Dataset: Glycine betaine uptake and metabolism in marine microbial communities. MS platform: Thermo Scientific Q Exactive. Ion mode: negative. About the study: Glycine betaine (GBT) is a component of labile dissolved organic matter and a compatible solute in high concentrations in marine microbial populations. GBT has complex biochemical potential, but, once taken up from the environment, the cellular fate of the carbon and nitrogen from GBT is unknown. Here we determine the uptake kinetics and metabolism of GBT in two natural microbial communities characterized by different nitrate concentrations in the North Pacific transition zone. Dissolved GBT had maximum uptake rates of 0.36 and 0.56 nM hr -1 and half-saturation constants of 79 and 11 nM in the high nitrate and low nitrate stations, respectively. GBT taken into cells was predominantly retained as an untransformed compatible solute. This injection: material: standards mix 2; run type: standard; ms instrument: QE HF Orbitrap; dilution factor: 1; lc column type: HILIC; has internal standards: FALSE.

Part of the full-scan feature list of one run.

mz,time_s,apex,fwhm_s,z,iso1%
389.8751,11,1.9e5,20,-,-
228.1931,12,2.0e5,7,-,-
180.9887,12,1.8e5,20,-,-
244.8747,13,3.8e5,24,-,-
60.9474,13,2.7e5,7,-,-
61.0359,13,2.6e5,8,-,-
213.0729,13,1.7e5,9,-,-
226.0541,14,3.7e5,10,-,-
124.0006,15,7.0e5,27,-,-
60.9672,15,6.5e5,7,-,-
185.9755,15,4.0e5,22,-,-
60.9664,15,3.2e5,13,-,-
228.1860,15,2.1e5,10,-,-
168.9610,15,1.2e5,4,-,-
124.9709,15,1.3e5,7,-,-
95.0240,16,1.2e5,10,-,-
112.9982,17,3.8e5,40,-,-
60.9566,17,3.7e5,44,-,-
60.9794,17,2.4e5,15,-,-
118.9258,18,4.5e5,48,-,-
60.9735,18,2.0e5,16,-,-
61.0097,18,2.0e5,27,-,-
228.0698,18,1.8e5,30,-,-
118.9317,18,1.6e5,20,-,-
141.0005,19,1.6e5,22,-,-
71.0127,19,1.4e5,7,-,-
91.0290,20,7.6e5,4,-,-
249.9768,20,5.9e5,113,-,-
120.0557,20,5.6e5,5,-,-
118.0401,20,5.0e5,5,-,-
210.0591,20,4.6e5,10,-,-
121.0509,20,4.4e5,3,-,-
136.0507,20,2.7e5,10,-,-
99.0188,20,1.8e5,25,-,-
227.2014,21,1.6e5,24,-,-
165.0401,21,1.3e5,7,-,-
61.0038,22,2.7e5,10,-,-
246.9299,22,1.9e5,59,-,-
88.0392,22,1.3e5,7,-,-
61.0359,24,2.5e5,14,-,-
136.8908,24,1.1e5,7,-,-
228.1727,25,2.1e5,7,-,-
132.0557,26,8.1e5,4,-,-
105.0447,26,3.2e5,4,-,-
103.0266,26,2.4e5,33,-,-
92.0494,26,1.7e5,33,-,-
148.0508,26,1.7e5,5,-,-
101.0597,27,4.4e5,43,-,-
60.9792,27,3.5e5,9,-,-
61.0042,27,3.2e5,8,-,-
61.0270,27,3.1e5,15,-,-
92.0242,27,2.7e5,6,-,-
61.0053,27,2.3e5,8,-,-
138.0663,27,2.1e5,11,-,-
156.9202,27,2.0e5,15,-,-
163.0616,27,1.9e5,11,-,-
158.0075,28,3.4e5,29,-,-
256.2365,28,3.3e5,128,-,-
68.0130,28,1.9e5,18,-,-
114.0185,28,1.7e5,9,-,-
61.0170,28,7.5e5,7,-,-
60.9671,28,5.9e5,8,-,-
60.7634,28,1.4e5,7,-,-
214.0791,29,2.0e5,6,-,-
228.1663,30,2.1e5,7,-,-
102.0549,30,9.7e4,7,-,-
61.0266,32,2.6e5,16,-,-
143.9148,33,1.5e5,10,-,-
632.7930,33,1.3e5,6,-,-
115.0389,34,1.9e5,7,-,-
193.0501,34,1.9e5,54,-,-
138.0187,36,1.2e5,14,-,-
60.8696,37,7.1e5,10,-,-
280.9833,38,1.4e5,13,-,-
63.9995,39,1.6e5,7,-,-
61.0098,40,1.3e5,4,-,-
284.2680,40,2.8e5,34,-,-
90.9702,40,1.3e5,22,-,-
344.9793,40,1.2e5,21,-,-
102.0550,40,1.0e5,13,-,-
94.9795,42,6.4e5,48,-,-
61.0039,42,4.4e5,7,-,-
61.0040,42,3.9e5,19,-,-
60.9669,43,3.6e5,12,-,-
109.0396,44,5.2e5,7,-,-
121.0509,44,2.1e5,4,-,-
105.0447,44,1.9e5,6,-,-
134.0351,44,1.5e5,9,-,-
95.0240,44,9.0e4,7,-,-
91.0290,45,3.6e5,6,-,-
68.0130,45,2.4e5,9,-,-
65.0134,45,2.1e5,10,-,-
150.0665,45,1.8e5,5,-,-
129.0912,45,1.5e5,26,-,-
171.0669,45,1.4e5,6,-,-
72.9919,45,1.2e5,11,-,-
154.0866,45,1.1e5,29,-,-
579.8116,45,1.0e5,8,-,-
159.0667,46,1.7e5,8,-,-
130.0401,46,1.5e5,4,-,-
559.8157,46,1.5e5,10,-,-
99.0189,46,1.4e5,16,-,-
131.0351,46,1.3e5,8,-,-
100.0030,47,8.8e4,8,-,-
143.9148,48,1.2e5,7,-,-
71.0127,49,1.1e5,8,-,-
63.9995,50,1.7e5,6,-,-
109.9409,50,1.4e5,24,-,-
88.0028,50,9.4e4,8,-,-
61.0270,52,3.8e5,16,-,-
103.0267,52,1.2e5,15,-,-
60.9571,53,2.8e5,12,-,-
128.0344,53,9.9e4,8,-,-
139.9371,55,1.1e5,8,-,-
136.0507,56,2.1e5,6,-,-
60.9735,57,2.2e5,13,-,-
89.0232,57,1.1e5,9,-,-
145.9827,59,5.3e5,22,-,-
194.9054,59,4.5e5,63,-,-
118.9318,59,1.3e5,9,-,-
156.9424,59,1.1e5,13,-,-
61.0270,60,3.3e5,14,-,-
143.9147,61,1.5e5,22,-,-
61.0068,62,1.8e5,7,-,-
60.7634,64,1.7e5,8,-,-
61.0035,65,2.5e5,12,-,-
60.8696,66,7.5e5,17,-,-
68.0130,68,2.3e5,16,-,-
130.0401,69,8.1e5,5,-,-
120.0557,69,7.1e5,6,-,-
157.0512,69,6.2e5,6,-,-
105.0447,69,6.2e5,4,-,-
121.0509,69,4.8e5,5,-,-
134.0350,69,3.7e5,5,-,-
123.0553,69,3.2e5,5,-,-
122.0350,69,2.6e5,5,-,-
124.0506,69,1.9e5,12,-,-
228.1265,69,1.9e5,8,-,-
63.9995,69,1.6e5,14,-,-
227.2016,69,1.5e5,51,-,-
82.0399,70,7.2e5,4,-,-
65.0133,70,6.0e5,7,-,-
92.0243,70,5.9e5,8,-,-
136.0507,70,5.1e5,7,-,-
163.0618,70,4.9e5,7,-,-
171.0670,70,4.5e5,5,-,-
133.0511,70,3.9e5,3,-,-
111.0553,70,3.3e5,17,-,-
138.0663,70,3.0e5,7,-,-
114.0186,70,2.0e5,20,-,-
88.0029,71,1.4e5,12,-,-
72.9920,71,1.0e5,7,-,-
92.0494,73,7.8e4,9,-,-
61.0270,74,2.7e5,8,-,-
210.0591,75,1.9e5,44,-,-
60.9668,77,4.3e5,11,-,-
61.0271,78,3.3e5,24,-,-
61.0169,80,5.8e5,9,-,-
228.1187,80,1.8e5,10,-,-
356.8852,81,2.1e5,46,-,-
60.9672,81,7.1e5,7,-,-
140.9772,81,1.2e5,7,-,-
129.0912,82,1.3e5,17,-,-
228.1149,83,1.9e5,8,-,-
165.0187,83,1.1e5,17,-,-
389.8713,85,1.4e5,14,-,-
336.3277,85,1.3e5,7,-,-
409.8675,86,2.1e5,32,-,-
139.9372,86,1.6e5,13,-,-
115.0026,86,1.1e5,6,-,-
303.9031,87,2.4e5,12,-,-
147.0668,89,2.7e5,11,-,-
239.1403,90,8.5e4,4,-,-
145.0511,91,8.5e5,5,-,-
82.0399,91,6.6e5,7,-,-
65.0134,91,4.9e5,9,-,-
134.0351,91,4.9e5,8,-,-
136.0507,91,4.4e5,11,-,-
123.0554,91,4.3e5,15,-,-
111.0553,91,4.2e5,6,-,-
171.0669,91,4.0e5,9,-,-
130.0401,91,3.9e5,9,-,-
163.0617,91,3.8e5,4,-,-
150.0665,91,3.7e5,11,-,-
105.0447,91,3.6e5,10,-,-
133.0510,91,3.3e5,14,-,-
186.0781,91,3.3e5,5,-,-
148.0508,91,3.2e5,8,-,-
138.0664,91,3.2e5,9,-,-
157.0511,91,2.7e5,9,-,-
175.0619,91,2.3e5,7,-,-
124.0507,91,2.3e5,9,-,-
173.0826,91,2.1e5,9,-,-
110.0349,91,2.0e5,12,-,-
95.0240,91,1.9e5,23,-,-
184.9675,91,1.7e5,44,-,-
824.7262,91,1.3e5,29,-,-
87.0077,91,1.2e5,31,-,-
250.9207,92,1.4e5,11,-,-
138.0188,95,1.2e5,25,-,-
146.0238,96,9.7e4,15,-,-
118.0401,97,3.1e5,18,-,-
60.9787,97,2.6e5,26,-,-
336.8892,98,1.8e5,38,-,-
283.9066,99,1.1e5,10,-,-
111.9364,99,6.9e4,4,-,-
60.9669,100,2.9e5,30,-,-
228.1067,100,2.1e5,15,-,-
60.8696,102,7.7e5,16,-,-
239.1403,102,1.1e5,12,-,-
61.0359,103,2.5e5,35,-,-
61.0033,103,1.9e5,6,-,-
389.8715,103,1.8e5,14,-,-
63.9995,103,1.5e5,13,-,-
317.1397,104,2.0e5,7,-,-
115.0390,104,1.7e5,22,-,-
72.0079,105,1.6e5,30,-,-
61.0096,105,1.6e5,23,-,-
60.9735,105,1.4e5,8,-,-
80.9157,105,1.0e5,12,-,-
91.0290,106,8.1e5,4,-,-
132.0558,106,7.9e5,5,-,-
82.0399,106,6.6e5,4,-,-
145.0510,106,6.5e5,8,-,-
92.0243,106,5.9e5,8,-,-
120.0557,106,5.3e5,5,-,-
82.0287,106,5.1e5,10,-,-
136.0506,106,4.9e5,7,-,-
150.0664,106,3.8e5,9,-,-
111.0553,106,3.7e5,12,-,-
68.0130,106,3.4e5,26,-,-
121.0509,106,3.0e5,7,-,-
148.0508,106,3.0e5,8,-,-
99.0188,106,2.6e5,6,-,-
95.0240,106,1.6e5,7,-,-
111.0189,106,1.3e5,14,-,-
462.8498,106,1.1e5,10,-,-
228.1029,108,1.8e5,11,-,-
72.9920,108,9.3e4,6,-,-
61.9981,109,2.3e5,7,-,-
154.0866,109,1.1e5,35,-,-
246.9302,109,9.6e4,7,-,-
251.0960,110,2.5e5,4,-,-
283.9065,111,1.2e5,10,-,-
336.3279,111,1.2e5,9,-,-
60.8696,114,7.3e5,4,-,-
447.1349,116,3.5e5,8,-,-
247.1705,116,2.9e5,6,-,-
227.2015,116,1.6e5,75,-,-
162.9817,117,6.3e5,6,-,-
118.9916,117,4.5e5,4,-,-
95.0240,117,1.2e5,8,-,-
165.9784,118,3.8e5,6,-,-
545.2359,118,3.0e5,8,-,-
148.9518,118,1.3e5,7,-,-
245.9359,119,6.8e5,8,-,-
134.8937,119,1.6e5,49,-,-
61.0168,120,4.0e5,4,-,-
374.1669,120,2.3e5,9,-,-
100.0393,120,1.6e5,21,-,-
150.0665,120,1.5e5,9,-,-
143.9148,120,1.2e5,28,-,-
289.1813,120,1.1e5,6,-,-
102.0550,120,9.5e4,8,-,-
199.1700,121,6.9e5,8,-,-
416.1773,121,6.8e5,8,1,32
61.0271,121,3.8e5,51,-,-
129.0548,121,1.1e5,17,-,-
201.1493,122,1.2e5,8,-,-
60.8696,123,6.3e5,11,-,-
60.9669,123,4.8e5,6,-,-
215.0739,123,3.1e5,8,-,-
214.0806,123,2.3e5,10,-,-
187.1334,124,3.5e5,6,-,-
442.1568,124,3.1e5,9,-,-
228.0946,124,2.1e5,7,-,-
333.1923,124,8.4e5,7,-,-
185.1542,124,2.8e5,6,-,-
124.0006,124,1.5e5,22,-,-
63.9995,124,1.5e5,12,-,-
61.0171,126,5.5e5,9,-,-
60.9567,126,3.5e5,29,-,-
253.1446,126,2.5e5,7,-,-
80.9156,126,1.5e5,6,-,-
165.0401,127,6.9e5,7,-,-
188.0712,127,4.0e5,8,-,-
399.0848,127,2.7e5,10,-,-
373.0835,127,1.4e5,5,-,-
229.1443,128,1.6e5,4,-,-
173.1176,129,5.8e5,7,-,-
136.0507,129,1.6e5,14,-,-
159.0668,129,1.5e5,12,-,-
154.0865,129,1.3e5,20,-,-
91.0178,130,6.8e5,9,-,-
228.0945,130,1.9e5,14,-,-
115.0390,130,1.4e5,11,-,-
153.0185,131,2.0e5,9,-,-
140.9647,131,1.8e5,115,-,-
228.0912,132,1.9e5,7,-,-
72.0079,132,1.4e5,9,-,-
281.2491,132,1.0e5,7,-,-
261.1348,133,3.5e5,8,-,-
231.9743,133,2.6e5,10,-,-
317.0936,133,2.3e5,13,-,-
165.0187,134,2.0e5,19,-,-
303.1144,134,1.5e5,5,-,-
246.9301,134,1.5e5,21,-,-
185.1177,134,1.3e5,24,-,-
170.0275,135,5.4e5,11,-,-
91.0290,135,5.1e5,12,-,-
274.1072,135,2.5e5,12,-,-
202.0508,135,1.1e5,8,-,-
81.0446,136,1.6e5,16,-,-
213.9636,137,5.4e5,7,-,-
159.1020,137,3.2e5,7,-,-
124.0006,137,1.6e5,9,-,-
141.0004,137,1.1e5,13,-,-
112.9845,138,6.7e5,7,-,-
228.0857,138,2.0e5,24,-,-
117.9276,139,5.0e5,68,-,-
180.9575,139,1.8e5,19,-,-
96.0080,139,1.7e5,39,-,-
185.0273,139,1.7e5,5,-,-
61.0108,139,1.5e5,13,-,-
239.1402,139,1.4e5,12,-,-
164.0345,139,1.4e5,13,-,-
199.1336,139,1.3e5,6,-,-
231.0874,139,8.0e5,6,-,-
287.0831,139,2.1e5,14,-,-
161.0813,139,1.9e5,5,-,-
139.9372,139,1.4e5,8,-,-
80.9156,139,9.2e4,7,-,-
247.1189,140,7.7e5,7,-,-
99.0077,140,4.1e5,9,-,-
225.0076,140,1.9e5,8,-,-
186.0556,140,1.6e5,8,-,-
105.9349,140,1.2e5,6,-,-
60.8696,141,6.9e5,24,-,-
200.9627,141,5.0e5,7,-,-
118.9258,142,1.4e5,35,-,-
205.1595,143,3.7e5,68,-,-
217.1080,143,3.6e5,8,-,-
240.0435,143,1.7e5,6,-,-
215.1650,143,1.4e5,11,-,-
177.0915,144,1.5e5,9,-,-
103.0390,145,5.0e5,7,-,-
174.0554,145,3.4e5,11,-,-
275.1141,145,2.2e5,5,-,-
199.0067,145,2.1e5,6,-,-
131.0704,145,1.4e5,7,-,-
187.0610,145,1.2e5,4,-,-
94.9795,146,6.2e5,99,-,-
165.9632,146,5.1e5,14,-,-
214.0800,146,1.1e5,8,-,-
132.0558,147,7.7e5,5,-,-
82.0399,147,7.5e5,5,-,-
120.0557,147,5.0e5,4,-,-
92.0242,147,4.6e5,5,-,-
163.0617,147,4.4e5,7,-,-
136.0507,147,3.6e5,7,-,-
147.0664,147,3.1e5,4,-,-
124.0506,147,2.7e5,5,-,-
130.0400,147,2.4e5,10,-,-
157.0511,147,1.9e5,9,-,-
325.1867,147,1.5e5,7,-,-
114.0186,147,1.1e5,8,-,-
137.0348,147,1.1e5,5,-,-
140.9676,148,7.7e5,7,-,-
145.0480,148,5.6e5,13,-,-
60.9787,148,4.0e5,14,-,-
162.9498,148,3.3e5,7,-,-
145.0862,149,3.7e5,10,-,-
148.0507,149,2.9e5,9,-,-
82.0287,149,2.8e5,10,-,-
111.0553,149,2.4e5,5,-,-
99.0188,149,2.0e5,8,-,-
180.0330,149,1.6e5,8,-,-
233.1029,150,4.5e5,7,-,-
347.8864,150,1.6e5,9,-,-
217.0715,151,5.5e5,6,-,-
202.1234,151,5.2e5,8,-,-
215.0923,151,5.1e5,7,-,-
138.0664,151,1.9e5,6,-,-
143.9147,151,1.8e5,43,-,-
244.1193,151,1.6e5,5,-,-
228.0696,151,1.5e5,10,-,-
281.1610,151,1.4e5,6,-,-
165.9784,152,4.5e5,11,-,-
146.0238,152,2.6e5,12,-,-
118.0400,152,1.8e5,11,-,-
138.0187,152,1.6e5,8,-,-
60.7634,152,1.4e5,7,-,-
331.1093,153,5.6e5,8,1,26
171.0115,153,2.8e5,7,-,-
201.1493,153,2.1e5,5,-,-
284.0059,153,1.8e5,4,-,-
109.9409,153,1.6e5,81,-,-
150.0011,154,5.5e5,11,-,-
201.1128,154,4.7e5,5,-,-
268.9249,154,8.4e4,5,-,-
